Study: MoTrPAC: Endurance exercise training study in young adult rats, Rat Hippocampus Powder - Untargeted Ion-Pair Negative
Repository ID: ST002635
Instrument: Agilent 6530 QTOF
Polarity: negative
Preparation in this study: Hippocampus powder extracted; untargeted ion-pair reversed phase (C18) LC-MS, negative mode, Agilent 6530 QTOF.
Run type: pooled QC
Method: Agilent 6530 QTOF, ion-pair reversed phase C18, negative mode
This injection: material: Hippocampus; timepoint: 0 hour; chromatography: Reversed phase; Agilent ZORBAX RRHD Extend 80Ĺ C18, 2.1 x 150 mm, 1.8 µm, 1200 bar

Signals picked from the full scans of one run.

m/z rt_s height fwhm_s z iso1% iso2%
834.342 962 9.7e2 7 - - -
700.434 963 2.7e3 6 1 66 -
948.554 963 2.1e3 6 1 61 46
143.992 963 1.9e3 8 - - -
437.145 963 1.9e3 6 - - -
930.558 963 1.4e3 10 - - -
1056.818 963 1.2e3 5 1 95 -
1001.840 963 1.2e3 6 1 58 -
568.316 963 1.1e3 5 - - -
596.441 963 1.1e3 5 - - -
927.586 963 1.0e3 4 - - -
506.326 964 2.5e3 7 1 34 -
697.461 964 2.2e3 6 - - -
942.605 964 1.9e3 6 - - -
586.531 964 1.8e3 8 - - -
893.681 964 1.5e3 5 - - -
923.865 964 1.5e3 8 1 74 64
922.287 964 1.5e3 8 - - -
703.409 964 1.1e3 5 - - -
592.168 964 1.0e3 10 - - -
504.217 965 3.5e3 9 1 30 -
501.242 965 3.4e3 8 - - -
425.189 965 3.4e3 8 1 25 -
945.575 965 2.5e3 8 1 66 -
507.191 965 2.5e3 8 1 30 -
589.195 965 2.0e3 7 - - -
586.218 965 1.7e3 8 - - -
883.565 965 1.5e3 6 - - -
583.245 965 1.2e3 6 - - -
630.384 965 1.1e3 5 - - -
578.368 965 1.1e3 6 - - -
608.393 966 4.2e3 9 1 36 18
951.276 966 1.2e3 7 - - -
510.165 966 1.2e3 7 - - -
839.535 966 1.1e3 6 1 85 -
934.592 966 1.1e3 8 - - -
866.302 966 9.9e2 10 - - -
696.346 967 1.8e3 8 - - -
641.473 969 2.2e3 8 1 53 -
669.456 969 1.7e3 9 - - -
644.449 969 1.6e3 9 1 62 -
528.474 969 1.1e3 12 - - -
611.544 970 3.1e3 9 1 59 -
889.587 970 2.5e3 6 1 67 -
854.625 970 1.9e3 5 1 50 -
971.588 970 1.6e3 5 1 62 -
612.237 970 1.5e3 9 1 44 -
732.454 970 1.4e3 12 1 70 -
498.245 970 1.4e3 4 - - -
863.709 970 1.1e3 8 1 72 -
700.187 970 1.0e3 5 - - -
533.208 971 3.4e3 9 1 21 -
752.467 971 2.8e3 7 1 48 32
413.267 971 2.7e3 5 - - -
463.160 971 2.4e3 9 1 31 -
886.606 971 2.2e3 8 - - -
717.504 971 1.9e3 5 - - -
949.880 971 1.7e3 10 1 85 41
755.441 971 1.7e3 10 - - -
613.529 971 1.5e3 5 - - -
830.627 971 1.5e3 9 1 67 -
604.365 971 1.4e3 10 - - -
339.201 971 1.4e3 6 - - -
974.569 971 1.2e3 6 - - -
621.159 971 1.1e3 6 - - -
807.618 971 1.1e3 11 - - -
939.741 971 1.0e3 4 1 85 -
697.212 971 9.7e2 6 - - -
429.209 971 9.7e2 9 - - -
615.210 972 2.2e3 9 - - -
749.492 972 2.1e3 7 1 53 -
618.184 972 1.7e3 8 - - -
971.728 972 1.6e3 6 - - -
423.260 972 1.6e3 4 - - -
720.477 972 1.4e3 5 - - -
609.259 972 1.2e3 10 - - -
897.494 972 1.2e3 18 - - -
648.471 972 1.2e3 8 - - -
821.035 972 1.0e3 14 - - -
527.258 973 3.3e3 9 1 30 -
1026.197 973 2.2e3 6 - - -
761.416 973 1.9e3 6 1 42 -
837.448 973 1.4e3 6 - - -
694.241 973 1.2e3 5 - - -
536.181 974 1.9e3 9 - - -
852.504 974 1.1e3 27 - - -
949.535 974 1.0e3 11 - - -
494.306 976 1.9e3 8 - - -
804.225 977 4.1e3 7 1 19 -
719.247 977 3.7e3 8 1 39 -
889.203 977 2.7e3 7 1 31 -
974.179 977 2.5e3 8 1 38 -
1059.157 977 2.0e3 8 - - -
578.349 977 1.2e3 8 - - -
965.998 977 1.0e3 7 - - -
546.316 978 2.7e3 8 1 35 -
1144.136 978 1.7e3 8 1 38 -
435.289 978 1.6e3 5 - - -
923.549 978 1.5e3 7 - - -
886.569 980 1.2e3 6 - - -
141.017 980 1.0e3 15 - - -
492.319 981 1.4e3 30 - - -
554.007 981 1.3e3 22 - - -
934.537 981 1.1e3 6 - - -
444.316 982 2.3e3 6 - - -
486.876 982 2.3e3 35 - - -
566.382 982 1.4e3 5 - - -
445.316 982 1.4e3 5 - - -
490.332 982 1.3e3 9 - - -
495.140 982 1.0e3 10 - - -
368.240 982 1.0e3 6 - - -
316.921 983 1.9e3 50 - - -
629.448 983 1.3e3 6 - - -
859.513 983 1.2e3 19 1 73 -
1049.012 984 1.7e3 8 2 106 -
569.358 984 1.6e3 11 - - -
604.365 984 1.3e3 8 - - -
828.504 984 1.2e3 9 - - -
445.369 985 1.6e3 7 - - -
889.524 986 2.3e3 13 1 62 -
826.491 986 1.5e3 26 1 64 -
467.289 986 1.3e3 10 - - -
389.269 986 1.2e3 5 - - -
872.561 986 9.7e2 12 - - -
307.264 987 4.4e3 8 1 28 -
571.854 987 3.8e3 48 - - -
392.242 987 1.9e3 7 - - -
1122.997 987 1.7e3 46 - - -
599.369 987 1.5e3 10 1 44 -
886.554 987 1.4e3 6 - - -
443.247 987 1.3e3 9 - - -
496.323 987 1.1e3 5 - - -
949.537 987 9.7e2 25 - - -
311.169 988 4.3e3 77 - - -
913.580 988 1.6e3 7 1 61 -
870.553 988 1.0e3 25 - - -
861.506 989 1.6e3 12 - - -
931.532 989 1.6e3 58 - - -
868.064 989 1.6e3 39 - - -
1038.018 989 1.4e3 52 - - -
862.505 990 1.6e3 7 - - -
354.227 990 1.5e3 5 - - -
854.518 990 1.1e3 43 - - -
580.349 990 1.1e3 6 - - -
269.249 991 2.1e3 7 - - -
961.531 991 1.1e3 15 - - -
1083.024 992 4.1e3 10 2 118 -
1115.502 992 4.0e3 7 2 111 -
1094.015 992 1.9e3 9 2 110 -
351.252 992 1.3e3 9 - - -
913.564 992 1.0e3 8 - - -
1179.493 992 9.7e2 8 - - -
1157.989 993 1.9e3 8 2 92 -
884.605 993 1.1e3 11 - - -
748.489 993 1.0e3 13 - - -
551.031 993 1.0e3 33 - - -
881.516 993 9.8e2 25 - - -
231.944 994 1.9e3 27 - - -
1040.213 994 1.8e3 6 - - -
1136.505 994 1.4e3 6 2 69 -
339.200 995 1.3e3 17 - - -
459.330 996 1.4e3 12 - - -
932.531 996 1.2e3 29 - - -
852.501 996 1.1e3 8 - - -
810.492 996 1.1e3 40 - - -
571.371 996 1.0e3 15 - - -
1104.522 996 9.9e2 8 - - -
851.537 997 1.7e3 21 - - -
295.265 997 1.3e3 6 - - -
882.514 997 1.1e3 38 1 73 -
1132.493 997 1.0e3 41 - - -
889.556 998 1.1e3 13 - - -
907.536 999 2.8e3 24 - - -
835.513 999 1.5e3 21 1 85 -
820.592 999 1.1e3 13 - - -
893.544 999 1.1e3 27 - - -
936.556 999 9.8e2 7 - - -
868.565 1000 2.1e3 20 - - -
878.511 1000 1.7e3 8 - - -
992.522 1000 1.1e3 20 1 44 -
857.506 1000 9.7e2 12 - - -
891.536 1001 2.3e3 44 - - -
874.581 1001 1.4e3 8 - - -
963.490 1002 1.3e3 46 - - -
963.529 1002 1.1e3 13 - - -
736.056 1002 1.1e3 18 - - -
669.447 1002 1.1e3 30 - - -
1048.480 1002 1.0e3 10 - - -
417.324 1003 3.5e3 8 1 34 -
960.531 1003 2.1e3 33 1 64 -
908.538 1003 1.6e3 29 - - -
935.539 1004 1.7e3 24 - - -
651.404 1004 1.1e3 14 1 58 -
797.554 1004 1.0e3 24 - - -
899.529 1004 1.0e3 7 1 86 -
933.543 1005 1.7e3 46 - - -
928.533 1005 1.1e3 11 - - -
905.553 1005 1.0e3 20 - - -
614.356 1006 4.1e3 8 1 33 -
544.281 1006 2.7e3 12 1 42 -
1020.499 1006 1.7e3 20 - - -
1047.517 1006 1.1e3 33 - - -
551.360 1007 4.2e3 8 1 41 -
991.523 1007 1.5e3 19 - - -
892.540 1007 1.3e3 15 - - -
458.331 1008 2.2e3 5 - - -
327.198 1008 2.0e3 8 - - -
880.520 1008 1.7e3 38 - - -
721.314 1008 9.6e2 4 - - -
1105.472 1009 1.2e3 28 - - -
810.491 1009 1.0e3 17 - - -
638.985 1010 1.1e3 37 - - -
899.543 1010 1.0e3 9 - - -
886.570 1011 2.1e3 24 - - -
845.562 1011 1.4e3 15 - - -
1094.516 1011 1.2e3 10 - - -
399.321 1011 1.2e3 35 - - -
577.376 1011 1.2e3 9 - - -
1083.024 1012 2.6e3 8 2 104 -
870.563 1012 1.7e3 13 - - -
961.529 1012 1.5e3 31 - - -
848.580 1012 9.7e2 11 - - -
917.546 1013 1.3e3 28 - - -
878.513 1014 2.1e3 27 - - -
847.564 1014 1.4e3 30 - - -
763.540 1014 1.4e3 17 - - -
803.625 1014 1.1e3 8 - - -
903.467 1015 1.8e3 7 2 119 -
484.276 1015 1.8e3 9 - - -
833.494 1015 1.5e3 10 - - -
923.866 1015 1.5e3 11 - - -
610.408 1015 1.4e3 10 - - -
814.531 1015 1.3e3 13 1 52 -
915.532 1015 1.3e3 37 1 70 -
112.986 1015 1.2e3 53 - - -
495.299 1015 9.7e2 35 - - -
1018.011 1016 3.3e3 9 2 120 -
547.396 1016 2.6e3 7 1 31 -
613.384 1016 1.9e3 7 - - -
1054.227 1016 1.8e3 6 1 63 -
817.577 1016 1.5e3 23 - - -
1094.014 1016 1.1e3 12 - - -
1060.502 1016 1.1e3 8 2 105 -
414.330 1016 1.0e3 20 - - -
733.548 1016 1.0e3 24 - - -
912.559 1017 1.0e3 24 - - -
814.521 1017 1.0e3 22 1 66 -
820.609 1018 1.9e3 12 - - -
830.520 1018 1.3e3 19 - - -
838.570 1018 1.1e3 16 1 76 -
1046.505 1018 1.0e3 29 - - -
750.547 1019 1.1e3 24 - - -
835.581 1019 9.9e2 13 - - -
867.574 1020 1.8e3 10 - - -
513.230 1020 1.3e3 14 - - -
636.423 1020 1.3e3 12 - - -
429.253 1020 1.2e3 10 - - -
465.178 1021 2.0e3 9 - - -
538.200 1021 1.6e3 8 - - -
759.479 1021 1.5e3 8 - - -
529.274 1022 4.3e3 10 1 30 -
895.772 1022 4.1e3 7 1 59 -
756.499 1022 3.1e3 8 1 44 -
1012.864 1022 2.8e3 15 1 81 54
617.226 1022 2.5e3 9 - - -
753.525 1022 2.1e3 7 1 60 -
734.508 1022 1.9e3 9 1 60 -
985.833 1022 1.9e3 10 1 87 -
977.774 1022 1.9e3 5 1 67 -
653.504 1022 1.7e3 8 - - -
635.411 1022 1.7e3 7 - - -
873.778 1022 1.7e3 8 - - -
874.781 1022 1.5e3 6 - - -
639.401 1022 1.4e3 7 1 55 -
887.568 1022 1.3e3 36 - - -
613.560 1023 4.1e3 10 1 51 -
1029.874 1023 3.6e3 15 1 87 52
535.223 1023 3.5e3 11 - - -
652.503 1023 2.2e3 8 - - -
359.295 1023 1.9e3 7 - - -
510.255 1023 1.8e3 17 - - -
731.531 1023 1.6e3 5 - - -
620.199 1023 1.5e3 9 - - -
732.538 1023 1.4e3 4 - - -
696.254 1023 1.3e3 9 - - -
693.281 1023 1.3e3 8 - - -
832.561 1023 1.1e3 8 - - -
425.276 1024 3.8e3 11 1 34 -
428.252 1024 2.3e3 11 - - -
614.252 1024 2.3e3 10 1 51 -
431.227 1024 1.6e3 12 - - -
1025.917 1024 1.4e3 8 1 54 64
931.529 1024 1.3e3 10 - - -
878.558 1024 1.2e3 12 - - -
1042.845 1024 1.2e3 13 1 100 -
1011.859 1025 3.9e3 11 - - -
947.969 1025 2.8e3 7 2 96 -
937.479 1025 2.2e3 12 2 93 -
812.599 1025 2.0e3 18 - - -
611.279 1025 1.7e3 14 - - -
780.567 1025 1.5e3 17 - - -
1069.596 1025 1.4e3 6 2 105 -
671.625 1025 9.8e2 17 - - -
958.966 1026 3.2e3 6 2 78 -
593.552 1026 1.9e3 8 1 43 -
615.534 1027 4.1e3 7 - - -
763.587 1027 1.9e3 11 - - -
901.593 1027 1.2e3 37 - - -
697.533 1027 1.2e3 6 - - -
898.627 1027 9.9e2 11 - - -
391.284 1028 4.1e3 8 1 28 -
394.258 1028 3.9e3 9 - - -
977.912 1028 3.7e3 7 1 74 36
957.637 1028 2.5e3 19 - - -
957.473 1028 1.9e3 13 2 90 -
937.978 1028 1.9e3 8 2 91 -
713.628 1028 1.4e3 10 - - -
832.546 1028 1.3e3 4 - - -
396.147 1028 1.3e3 64 - - -
572.311 1028 1.2e3 8 - - -
564.344 1029 2.9e3 8 1 46 -
838.553 1030 1.6e3 14 - - -
473.285 1030 1.4e3 8 - - -
1161.485 1030 9.8e2 11 - - -
1137.512 1031 3.2e3 11 2 123 -
1180.001 1031 1.6e3 9 2 126 -
1105.038 1032 2.8e3 11 2 149 -
743.649 1032 1.7e3 13 - - -
463.289 1032 1.5e3 11 - - -
854.567 1032 1.1e3 8 - - -
745.617 1032 9.9e2 7 - - -
861.571 1033 1.4e3 13 - - -
390.003 1033 1.2e3 8 - - -
1115.020 1033 1.1e3 9 2 163 -
913.531 1033 1.0e3 5 - - -
410.316 1034 1.2e3 10 - - -
929.540 1034 1.2e3 10 - - -
915.594 1034 1.1e3 13 - - -
903.574 1035 1.4e3 26 - - -
853.556 1035 1.3e3 20 - - -
554.007 1035 1.3e3 27 - - -
959.620 1035 1.2e3 29 - - -
409.312 1036 2.5e3 9 - - -
472.347 1037 4.4e3 7 - - -
832.563 1037 1.2e3 14 - - -
898.601 1037 1.1e3 11 - - -
725.619 1038 1.4e3 9 - - -
834.652 1038 1.1e3 35 - - -
340.209 1038 1.0e3 17 - - -
1077.537 1038 1.0e3 10 - - -
917.595 1038 1.0e3 7 - - -
863.488 1039 2.2e3 8 - - -
780.558 1039 2.1e3 12 - - -
775.590 1039 1.4e3 23 - - -
1087.028 1039 1.1e3 13 1 91 -
852.500 1039 1.0e3 7 - - -
961.597 1039 1.0e3 20 - - -
389.309 1040 3.9e3 27 - - -
255.233 1040 1.5e3 13 - - -
879.515 1040 1.5e3 20 - - -
473.351 1040 1.5e3 8 - - -
1097.542 1040 1.5e3 8 - - -
881.521 1040 1.4e3 13 - - -
1020.491 1040 1.3e3 10 - - -
839.566 1040 1.0e3 8 - - -
1076.532 1041 3.6e3 16 - - -
846.556 1041 2.4e3 31 - - -
763.578 1041 1.8e3 9 - - -
778.589 1041 1.3e3 22 - - -
813.594 1041 1.3e3 20 - - -
836.597 1042 1.4e3 8 - - -
1130.012 1042 1.0e3 6 - - -
906.546 1043 2.2e3 25 - - -
954.652 1043 1.9e3 38 1 86 -
653.599 1043 1.8e3 27 - - -
414.330 1043 1.7e3 27 - - -
917.553 1043 1.6e3 8 - - -
428.325 1043 1.1e3 10 - - -
839.497 1044 2.6e3 7 - - -
469.029 1044 2.3e3 20 - - -
962.540 1044 1.8e3 64 - - -
854.578 1044 1.5e3 11 - - -
963.493 1044 1.3e3 17 - - -
837.622 1044 1.1e3 13 - - -
571.024 1044 9.7e2 12 - - -
912.575 1044 9.7e2 6 - - -
861.626 1045 2.2e3 8 - - -
935.547 1045 1.4e3 8 - - -
842.582 1046 1.9e3 23 - - -
863.606 1046 1.6e3 10 - - -
1130.484 1046 1.5e3 20 - - -
738.506 1046 1.1e3 13 - - -
798.536 1046 1.1e3 22 - - -
848.567 1047 1.4e3 10 - - -
879.658 1047 1.1e3 15 - - -
931.543 1047 1.0e3 15 - - -
802.615 1048 2.7e3 26 - - -
780.516 1048 1.4e3 14 - - -
